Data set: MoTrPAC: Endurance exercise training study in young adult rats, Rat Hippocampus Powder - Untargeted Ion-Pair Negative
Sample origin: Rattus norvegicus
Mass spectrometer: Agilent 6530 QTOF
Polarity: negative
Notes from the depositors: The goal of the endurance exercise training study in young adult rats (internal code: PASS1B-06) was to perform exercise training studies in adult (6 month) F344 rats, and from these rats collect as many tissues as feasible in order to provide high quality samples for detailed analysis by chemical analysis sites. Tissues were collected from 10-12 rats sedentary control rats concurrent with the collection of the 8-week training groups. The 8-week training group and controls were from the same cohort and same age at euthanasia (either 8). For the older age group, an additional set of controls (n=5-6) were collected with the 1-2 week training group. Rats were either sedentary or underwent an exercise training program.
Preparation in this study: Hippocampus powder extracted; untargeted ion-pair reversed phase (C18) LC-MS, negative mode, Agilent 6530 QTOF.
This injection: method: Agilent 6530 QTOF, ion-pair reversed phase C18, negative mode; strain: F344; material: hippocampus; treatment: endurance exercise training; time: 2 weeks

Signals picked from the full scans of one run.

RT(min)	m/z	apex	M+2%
8.57	1096.102	3.9e3	-
8.57	587.147	3.4e3	-
8.57	61.617	3.0e3	-
8.57	886.124	2.3e3	-
8.57	62.282	2.2e3	-
8.57	62.334	2.1e3	-
8.57	62.175	2.1e3	-
8.57	61.856	2.0e3	-
8.57	81.931	1.8e3	-
8.57	1077.182	1.7e3	-
8.57	1060.156	1.7e3	-
8.57	81.813	1.6e3	-
8.57	443.985	1.6e3	-
8.57	103.546	1.5e3	-
8.57	103.610	1.3e3	-
8.57	102.043	1.2e3	-
8.57	91.608	1.2e3	-
8.57	61.658	1.2e3	-
8.57	628.088	1.1e3	-
8.59	1160.139	3.3e3	-
8.59	1059.659	3.1e3	-
8.59	896.618	2.3e3	-
8.59	1098.099	2.2e3	-
8.59	63.293	2.1e3	-
8.59	63.134	1.7e3	-
8.59	66.540	1.6e3	-
8.59	93.866	1.5e3	-
8.59	907.608	1.3e3	-
8.59	445.031	1.2e3	-
8.59	51.374	1.0e3	-
8.59	64.638	9.7e2	-
8.60	899.623	4.8e3	-
8.60	368.038	4.0e3	-
8.60	1081.138	3.5e3	-
8.60	794.059	3.2e3	-
8.60	1084.648	3.2e3	-
8.60	731.078	3.0e3	-
8.60	797.103	2.5e3	-
8.60	1106.126	2.2e3	-
8.60	67.032	2.0e3	-
8.60	942.114	2.0e3	-
8.60	410.054	1.7e3	-
8.60	1057.186	1.5e3	-
8.60	1092.129	1.4e3	-
8.60	516.050	1.3e3	-
8.60	65.398	1.3e3	-
8.60	451.043	1.3e3	-
8.60	463.992	1.2e3	-
8.60	53.003	1.1e3	-
8.60	953.143	1.1e3	-
8.60	1103.119	9.8e2	-
8.60	809.059	9.6e2	-
8.62	504.046	3.9e3	-
8.62	1182.120	3.4e3	-
8.62	1163.105	3.2e3	-
8.62	461.996	2.1e3	-
8.62	835.057	2.0e3	-
8.62	1118.085	1.7e3	-
8.62	529.001	1.5e3	-
8.62	815.023	1.4e3	-
8.62	1191.102	1.2e3	-
8.62	464.972	1.2e3	-
8.62	926.333	1.1e3	-
8.62	778.094	1.1e3	-
8.62	1198.089	1.1e3	-
8.62	884.286	9.8e2	-
8.64	1100.117	4.7e3	-
8.64	532.044	4.0e3	-
8.64	546.065	3.7e3	-
8.64	526.028	3.7e3	-
8.64	606.086	3.4e3	-
8.64	535.020	2.5e3	-
8.64	819.086	2.1e3	-
8.64	614.045	1.8e3	-
8.64	537.992	1.7e3	-
8.64	586.048	1.6e3	-
8.64	690.033	1.4e3	-
8.64	509.997	1.2e3	-
8.65	513.036	4.1e3	-
8.65	516.011	4.0e3	-
8.65	816.047	2.8e3	-
8.65	1185.093	2.5e3	-
8.65	608.031	2.1e3	-
8.65	453.016	1.9e3	-
8.65	879.038	1.4e3	-
8.65	915.107	1.2e3	-
8.65	1096.287	1.1e3	-
8.67	885.055	2.9e3	-
8.67	1011.312	2.1e3	-
8.67	446.999	1.5e3	-
8.67	550.989	1.2e3	-
8.67	901.027	1.2e3	-
8.67	685.966	1.0e3	-
8.69	970.034	1.6e3	-
8.69	600.988	1.5e3	-
8.69	986.000	1.1e3	-
8.70	964.017	1.1e3	-
8.73	966.002	1.0e3	-
8.75	306.076	1.5e3	-
8.77	853.216	1.3e3	-
8.77	463.011	1.3e3	-
8.77	875.200	1.1e3	-
8.80	130.944	1.5e3	-
8.82	983.994	3.6e3	-
8.82	956.975	1.1e3	-
8.83	381.011	1.1e3	-
8.88	132.923	1.1e3	-
8.92	469.027	1.0e3	-
8.95	956.972	1.0e3	-
8.97	675.109	2.4e3	-
8.97	328.047	2.0e3	-
8.97	528.140	1.9e3	-
8.98	1002.172	4.8e3	-
8.98	306.077	3.7e3	-
8.98	996.176	1.7e3	-
8.98	753.083	1.6e3	-
8.98	1046.138	1.0e3	-
9.00	844.360	3.0e3	-
9.00	671.076	2.1e3	-
9.00	1102.740	1.9e3	-
9.00	1118.306	1.6e3	-
9.00	939.204	1.4e3	-
9.00	871.174	1.0e3	-
9.02	1091.755	1.5e3	-
9.02	1090.751	1.3e3	-
9.02	739.027	1.0e3	-
9.03	917.221	2.3e3	-
9.03	948.170	1.3e3	-
9.03	929.212	9.7e2	-
9.05	652.171	4.7e3	-
9.07	1091.253	1.9e3	-
9.07	607.097	1.4e3	-
9.07	482.102	1.4e3	-
9.07	63.162	1.1e3	-
9.08	928.212	1.5e3	-
9.08	802.313	1.1e3	-
9.10	667.065	3.4e3	44
9.10	773.196	2.5e3	-
9.10	661.127	2.2e3	-
9.10	261.073	2.1e3	-
9.10	653.174	1.4e3	-
9.10	275.088	1.1e3	-
9.10	737.024	1.0e3	-
9.10	939.704	9.8e2	-
9.12	656.111	3.5e3	-
9.12	247.058	2.3e3	-
9.12	1007.241	2.0e3	-
9.12	677.088	1.9e3	-
9.12	1002.170	1.8e3	34
9.12	303.119	1.6e3	-
9.12	731.102	1.5e3	-
9.12	1166.275	1.4e3	-
9.12	881.190	1.4e3	-
9.12	651.097	1.3e3	-
9.13	740.086	1.6e3	-
9.13	395.088	1.4e3	-
9.13	903.170	1.0e3	-
9.15	1097.252	3.6e3	33
9.15	487.098	1.4e3	-
9.15	734.068	1.0e3	-
9.15	733.052	9.8e2	-
9.15	964.173	9.7e2	-
9.17	1038.022	3.6e3	-
9.17	1119.235	2.5e3	-
9.17	507.083	1.5e3	-
9.17	762.066	1.0e3	-
9.17	1141.213	1.0e3	-
9.18	279.009	2.3e3	-
9.20	117.020	3.6e3	-
9.20	397.037	2.1e3	-
9.20	1148.217	1.6e3	-
9.20	1170.205	1.4e3	-
9.22	564.063	1.6e3	-
9.22	320.062	9.8e2	-
9.23	844.161	4.2e3	-
9.23	866.142	2.7e3	-
9.23	537.069	1.5e3	-
9.23	1055.195	1.2e3	-
9.23	1033.215	1.1e3	93
9.25	718.145	1.5e3	-
9.25	768.126	1.5e3	-
9.25	557.093	1.2e3	-
9.25	888.123	1.1e3	-
9.25	130.945	1.0e3	-
9.27	236.023	2.2e3	-
9.27	415.112	1.3e3	-
9.27	124.984	1.2e3	-
9.28	720.101	3.2e3	-
9.28	61.989	2.8e3	-
9.28	868.141	2.7e3	-
9.28	714.086	1.8e3	-
9.28	982.183	1.7e3	-
9.28	404.148	1.6e3	-
9.30	805.077	2.7e3	-
9.30	717.124	2.3e3	-
9.30	837.087	2.2e3	-
9.30	322.045	2.2e3	-
9.30	783.095	1.9e3	-
9.30	815.105	1.6e3	-
9.30	711.104	1.6e3	-
